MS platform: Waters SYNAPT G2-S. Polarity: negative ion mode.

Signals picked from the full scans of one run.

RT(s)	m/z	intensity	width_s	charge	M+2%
71	423.995	3.3e2	28	-	-
71	433.118	3.3e2	16	-	-
71	382.972	2.8e2	20	-	-
74	245.114	1.3e3	21	-	-
74	291.017	9.0e2	12	-	-
79	194.977	1.3e3	16	-	-
79	267.095	1.0e3	16	-	-
79	314.940	9.2e2	16	-	-
79	123.009	6.2e2	32	-	-
79	266.980	6.0e2	32	-	-
79	151.001	5.8e2	21	-	-
79	463.018	3.7e2	32	-	-
79	387.047	3.7e2	25	-	-
82	198.040	1.5e3	20	-	-
82	234.003	1.4e3	20	-	-
82	216.033	1.2e3	20	-	-
82	289.055	1.2e3	16	-	-
82	186.929	1.1e3	28	-	-
82	254.916	5.1e2	28	-	-
82	294.949	2.1e2	32	-	-
87	152.071	1.4e3	15	-	-
87	392.058	9.5e2	15	-	-
87	250.039	5.1e2	25	-	-
87	398.996	3.7e2	40	-	-
91	103.040	1.1e3	20	-	-
91	135.031	7.8e2	28	-	-
91	229.119	7.0e2	20	-	-
91	200.009	4.9e2	20	-	-
94	163.061	1.0e3	15	-	-
94	381.013	9.7e2	15	-	-
94	145.930	6.2e2	36	-	-
94	164.928	3.3e2	20	-	-
94	130.967	2.9e2	28	-	-
94	248.900	2.3e2	28	-	-
94	461.001	1.6e2	25	-	-
99	451.107	1.5e3	12	-	-
99	155.035	1.2e3	32	-	-
99	143.035	1.2e3	45	-	-
99	271.094	1.1e3	16	-	-
99	503.070	1.1e3	15	-	-
99	213.088	1.0e3	21	-	-
99	174.956	1.0e3	40	-	-
99	112.986	6.9e2	28	-	-
102	246.044	8.7e2	21	-	-
102	217.072	8.4e2	25	-	-
102	203.997	7.8e2	13	-	-
102	171.066	7.5e2	33	-	-
107	202.072	8.5e2	16	-	-
111	249.062	1.5e3	36	-	-
111	445.097	1.1e3	17	-	-
111	175.061	8.9e2	21	-	-
115	231.087	1.4e3	29	-	-
115	333.082	1.1e3	12	-	-
115	273.060	1.0e3	25	-	-
115	293.033	8.7e2	20	-	-
115	183.029	8.7e2	20	-	-
115	400.089	7.4e2	20	-	-
115	229.070	7.3e2	17	-	-
119	341.146	1.1e3	20	-	-
119	103.004	9.8e2	24	-	-
119	241.071	8.8e2	29	-	-
119	345.116	8.3e2	36	-	-
119	166.051	7.2e2	29	-	-
123	389.145	1.3e3	49	-	-
123	443.119	1.2e3	44	-	-
123	169.051	1.1e3	32	-	-
123	405.139	9.0e2	25	-	-
123	199.061	8.9e2	41	-	-
127	301.130	1.4e3	17	-	-
127	333.028	1.3e3	24	-	-
131	331.101	8.8e2	29	-	-
131	185.046	8.3e2	41	-	-
131	325.093	5.7e2	41	-	-
136	287.150	1.3e3	32	-	-
136	429.139	1.3e3	29	-	-
136	176.029	1.1e3	41	-	-
136	417.139	1.0e3	54	-	-
136	281.101	7.4e2	37	-	-
136	467.118	7.1e2	41	-	-
139	391.160	1.3e3	41	-	-
139	235.060	8.2e2	37	-	-
139	455.117	8.1e2	37	-	-
139	483.148	6.4e2	37	-	-
144	402.149	1.3e3	61	-	-
144	341.033	1.3e3	29	-	-
144	162.056	1.0e3	24	-	-
144	329.160	8.5e2	24	-	-
144	147.045	5.6e2	29	-	-
148	238.072	1.4e3	34	-	-
148	303.054	1.2e3	29	-	-
148	388.105	1.1e3	15	-	-
148	153.092	7.3e2	29	-	-
148	313.038	7.1e2	24	-	-
151	221.044	1.4e3	29	-	-
151	423.130	6.5e2	32	-	-
156	245.139	1.5e3	32	-	-
156	285.134	1.5e3	34	-	-
156	253.071	9.5e2	28	-	-
156	449.108	8.8e2	32	-	-
156	493.136	4.8e2	42	-	-
160	229.018	1.1e3	41	-	-
160	223.097	1.0e3	12	-	-
160	409.153	8.9e2	32	-	-
160	427.160	7.7e2	17	-	-
160	461.201	5.7e2	77	-	-
160	473.203	4.4e2	53	-	-
164	389.183	1.3e3	20	-	-
164	429.175	1.2e3	37	-	-
164	334.133	8.0e2	41	-	-
168	467.153	1.4e3	37	-	-
168	227.129	1.1e3	45	-	-
173	351.070	1.0e3	20	-	-
176	569.129	8.0e2	20	-	-
176	306.137	7.1e2	32	-	-
180	465.197	1.4e3	42	-	-
180	345.117	1.0e3	20	-	-
180	259.117	7.5e2	45	-	-
185	557.058	1.5e3	17	-	-
185	469.166	1.4e3	61	-	-
185	333.190	5.3e2	37	-	-
185	423.127	5.1e2	68	-	-
185	185.117	4.9e2	20	-	-
188	263.103	1.4e3	45	-	-
188	331.119	1.2e3	24	-	-
188	362.151	1.1e3	32	-	-
188	409.113	1.1e3	50	-	-
188	431.097	8.7e2	20	-	-
188	449.105	7.6e2	24	-	-
188	325.038	7.0e2	33	-	-
188	295.115	6.6e2	17	-	-
188	246.015	5.3e2	24	-	-
188	280.118	4.7e2	33	-	-
188	385.114	4.0e2	28	-	-
193	429.137	1.4e3	70	-	-
193	381.119	1.3e3	53	-	-
193	443.116	7.1e2	28	-	-
193	457.074	6.3e2	45	-	-
193	315.018	3.5e2	25	-	-
193	273.076	2.8e2	17	-	-
196	507.144	1.5e3	13	-	-
196	271.027	1.2e3	17	-	-
196	221.080	1.1e3	77	-	-
196	346.133	4.9e2	21	-	-
196	193.086	4.4e2	17	-	-
196	111.009	3.4e2	52	-	-
201	307.117	6.8e2	25	-	-
201	162.023	6.6e2	25	-	-
201	427.160	6.0e2	23	-	-
201	407.191	5.1e2	65	-	-
205	393.067	1.5e3	12	-	-
205	251.091	8.7e2	41	-	-
205	315.054	8.5e2	40	-	-
205	151.077	6.4e2	28	-	-
205	291.087	4.7e2	28	-	-
208	370.096	1.5e3	23	-	-
208	349.093	1.2e3	23	-	-
208	313.167	9.5e2	23	-	-
208	185.119	7.1e2	36	-	-
213	271.155	1.4e3	40	-	-
213	269.139	1.1e3	25	-	-
213	258.135	8.6e2	28	-	-
213	163.076	7.2e2	20	-	-
213	403.102	4.9e2	45	-	-
213	487.127	3.3e2	20	-	-
213	465.140	3.2e2	32	-	-
216	495.185	1.4e3	60	-	-
216	217.049	1.3e3	20	-	-
216	379.104	1.2e3	13	-	-
216	523.177	1.2e3	16	-	-
216	223.096	5.9e2	20	-	-
216	407.098	5.2e2	36	-	-
216	311.023	4.8e2	72	-	-
221	415.159	1.1e3	21	-	-
221	425.143	8.5e2	50	-	-
221	318.138	7.4e2	35	-	-
221	431.153	7.1e2	20	-	-
221	194.906	3.9e2	153	-	-
221	146.938	3.1e2	109	-	-
221	400.134	2.9e2	56	-	-
225	353.032	1.1e3	20	-	-
225	171.103	9.1e2	28	-	-
225	374.172	3.6e2	20	-	-
225	273.078	2.4e2	20	-	-
225	501.104	2.2e2	32	-	-
229	321.155	1.4e3	16	-	-
229	239.129	1.2e3	20	-	-
229	283.118	1.2e3	40	-	-
229	411.129	7.7e2	73	-	-
229	331.140	7.4e2	36	-	-
229	563.172	6.3e2	32	-	-
229	345.118	4.5e2	36	-	-
229	483.139	4.5e2	20	-	-
229	285.171	4.1e2	36	-	-
229	493.207	4.0e2	20	-	-
229	131.035	3.9e2	23	-	-
229	232.060	3.4e2	35	-	-
233	229.144	1.5e3	33	-	-
233	453.138	1.1e3	36	-	-
233	303.089	7.4e2	45	-	-
233	467.120	7.4e2	20	-	-
233	441.176	7.0e2	20	-	-
233	515.210	6.8e2	23	-	-
233	419.096	6.8e2	28	-	-
233	461.201	3.8e2	56	-	-
233	365.888	2.9e2	20	-	-
236	267.121	1.2e3	15	-	-
236	499.216	1.0e3	65	-	-
236	311.148	6.4e2	25	-	-
236	539.171	3.4e2	36	-	-
236	517.094	3.3e2	20	-	-
236	491.117	2.3e2	20	-	-
241	387.074	1.2e3	20	-	-
241	549.118	1.1e3	33	-	-
241	227.129	9.1e2	32	-	-
241	519.147	9.1e2	25	-	-
241	176.029	8.1e2	28	-	-
241	181.050	4.6e2	53	-	-
241	253.145	3.1e2	36	-	-
241	293.100	2.5e2	28	-	-
241	103.004	2.5e2	25	-	-
245	257.101	1.5e3	25	-	-
245	287.150	1.2e3	28	-	-
245	355.158	1.2e3	25	-	-
245	477.232	9.8e2	20	-	-
245	441.138	9.5e2	28	-	-
245	146.961	8.4e2	45	-	-
245	343.085	8.4e2	33	-	-
245	479.120	6.3e2	56	-	-
245	254.924	4.9e2	32	-	-
245	543.104	3.0e2	16	-	-
245	475.125	2.6e2	28	-	-
249	353.123	1.1e3	28	-	-
249	271.027	9.7e2	21	-	-
249	421.111	9.5e2	56	-	-
249	528.117	7.6e2	16	-	-
249	163.040	4.2e2	25	-	-
249	427.158	3.9e2	16	-	-
253	469.166	1.1e3	21	-	-
253	473.105	8.1e2	65	-	-
253	554.130	7.0e2	16	-	-
253	378.917	5.6e2	104	-	-
253	249.077	4.4e2	60	-	-
253	417.175	4.0e2	28	-	-
253	607.236	3.7e2	33	-	-
253	549.157	3.7e2	32	-	-
258	409.146	8.9e2	15	-	-
258	287.057	4.1e2	16	-	-
258	431.209	3.8e2	15	-	-
258	489.099	3.1e2	40	-	-
258	431.063	3.0e2	20	-	-
261	445.189	1.3e3	20	-	-
261	431.191	1.3e3	106	-	-
261	445.170	7.8e2	45	-	-
261	479.189	5.7e2	28	-	-
261	313.165	5.6e2	36	-	-
261	457.205	2.7e2	32	-	-
261	309.044	2.7e2	41	-	-
265	455.190	1.4e3	16	-	-
265	471.184	1.3e3	28	-	-
265	259.118	5.5e2	25	-	-
265	473.186	3.4e2	48	-	-
269	225.114	9.2e2	25	-	-
269	491.150	9.0e2	45	-	-
269	377.181	8.9e2	20	-	-
269	360.145	3.2e2	32	-	-
269	114.934	1.7e2	40	-	-
273	285.133	1.4e3	17	-	-
273	429.118	6.2e2	23	-	-
273	188.010	3.2e2	64	-	-
278	227.128	1.5e3	21	-	-
278	541.262	8.4e2	41	-	-
278	277.165	8.4e2	25	-	-
278	407.131	4.8e2	17	-	-
281	305.102	6.9e2	23	-	-
281	386.166	4.5e2	28	-	-
286	363.165	1.5e3	15	-	-
286	197.082	9.0e2	28	-	-
286	384.934	7.5e2	60	-	-
286	295.116	3.4e2	20	-	-
286	446.907	2.2e2	33	-	-
286	211.907	2.1e2	53	-	-
289	497.095	1.0e3	43	-	-
289	577.224	9.9e2	16	-	-
289	685.089	9.3e2	28	-	-
289	405.113	8.0e2	20	-	-
289	580.043	7.2e2	25	-	-
289	543.099	6.6e2	23	-	-
289	487.086	4.4e2	28	-	-
289	630.029	3.8e2	33	-	-
289	309.133	3.1e2	36	-	-
293	565.087	1.2e3	36	-	-
293	421.221	9.3e2	28	-	-
293	466.110	5.5e2	12	-	-
293	333.190	3.3e2	33	-	-
297	273.077	1.4e3	36	-	-
297	137.097	1.0e3	36	-	-
297	181.087	5.7e2	23	-	-
297	407.848	3.2e2	68	-	-
297	149.908	3.1e2	100	-	-
297	365.888	2.5e2	36	-	-
297	175.959	2.4e2	56	-	-
297	199.940	1.8e2	40	-	-
301	455.152	1.3e3	28	-	-
301	225.112	9.1e2	25	-	-
301	371.134	4.9e2	33	-	-
301	523.140	4.2e2	28	-	-
301	339.863	3.4e2	43	-	-
306	389.144	1.4e3	21	-	-
306	219.064	1.2e3	31	-	-
306	501.193	1.1e3	25	-	-
306	447.187	8.3e2	21	-	-
306	318.136	5.8e2	28	-	-
306	469.170	5.3e2	16	-	-
306	186.930	4.9e2	84	-	-
306	254.917	4.4e2	69	-	-
306	520.907	3.9e2	31	-	-
306	375.876	3.4e2	56	-	-
306	164.927	3.3e2	64	-	-
306	475.836	3.2e2	36	-	-
306	102.956	2.4e2	68	-	-
306	417.137	1.8e2	31	-	-
309	333.091	1.2e3	12	-	-
309	243.880	5.7e2	60	-	-
309	339.867	4.4e2	116	-	-
309	397.859	3.7e2	113	-	-
309	568.073	3.0e2	23	-	-
314	413.217	1.4e3	15	-	-
314	396.111	1.0e3	23	-	-
314	497.237	6.9e2	16	-	-
314	421.111	4.7e2	33	-	-
314	455.186	3.9e2	43	-	-
314	521.161	3.8e2	48	-	-
314	365.883	3.1e2	25	-	-
314	445.169	3.1e2	28	-	-
314	520.911	3.0e2	33	-	-
314	230.012	3.0e2	28	-	-
314	329.871	2.9e2	28	-	-
314	233.081	2.6e2	36	-	-
314	465.844	2.4e2	33	-	-
314	240.909	2.0e2	36	-	-
317	447.222	1.0e3	12	-	-
317	316.947	9.8e2	61	-	-
317	271.155	8.8e2	28	-	-
317	207.931	6.0e2	80	-	-
317	497.120	4.7e2	33	-	-
317	412.205	3.3e2	31	-	-
317	339.017	3.3e2	40	-	-
317	143.936	2.9e2	73	-	-
317	446.901	2.2e2	36	-	-
321	289.885	7.8e2	89	-	-
321	177.092	4.7e2	15	-	-
321	304.913	4.2e2	97	-	-
321	475.120	2.6e2	51	-	-
325	180.973	1.4e3	28	-	-
325	449.105	1.4e3	28	-	-
325	427.158	1.2e3	20	-	-
325	388.139	4.6e2	16	-	-
325	240.902	2.3e2	48	-	-
329	477.172	1.4e3	16	-	-
329	235.926	1.4e3	109	-	-
329	341.157	1.3e3	48	-	-
329	320.153	1.0e3	25	-	-
329	195.913	9.9e2	96	-	-
329	242.943	9.1e2	68	-	-
329	310.931	6.0e2	80	-	-
329	180.912	2.0e2	53	-	-
329	439.889	1.6e2	40	-	-
334	219.065	1.1e3	20	-	-
334	491.114	5.8e2	23	-	-
334	452.920	3.8e2	51	-	-
334	371.897	2.9e2	60	-	-
334	114.934	2.1e2	28	-	-
337	451.121	1.3e3	20	-	-
337	151.923	9.7e2	88	-	-
337	101.941	9.5e2	173	-	-
337	207.103	3.7e2	20	-	-
337	411.164	2.4e2	33	-	-
337	359.135	2.2e2	56	-	-
342	265.106	1.1e3	41	-	-
342	289.066	1.0e3	32	-	-
342	435.128	4.7e2	60	-	-
345	353.087	1.3e3	20	-	-
345	361.185	1.0e3	20	-	-
345	190.928	2.5e2	51	-	-
349	297.042	9.4e2	16	-	-
349	369.063	5.0e2	35	-	-
349	317.879	3.5e2	113	-	-
354	245.139	1.5e3	17	-	-
354	391.159	7.2e2	33	-	-
354	235.043	6.5e2	40	-	-
354	521.125	6.4e2	15	-	-
354	275.090	3.3e2	36	-	-
354	187.098	2.9e2	32	-	-
354	100.934	2.8e2	36	-	-
357	471.185	1.4e3	25	-	-
357	419.187	1.1e3	25	-	-
357	285.133	8.0e2	33	-	-
362	412.143	1.5e3	33	-	-
362	425.143	1.5e3	28	-	-
362	449.142	1.4e3	28	-	-
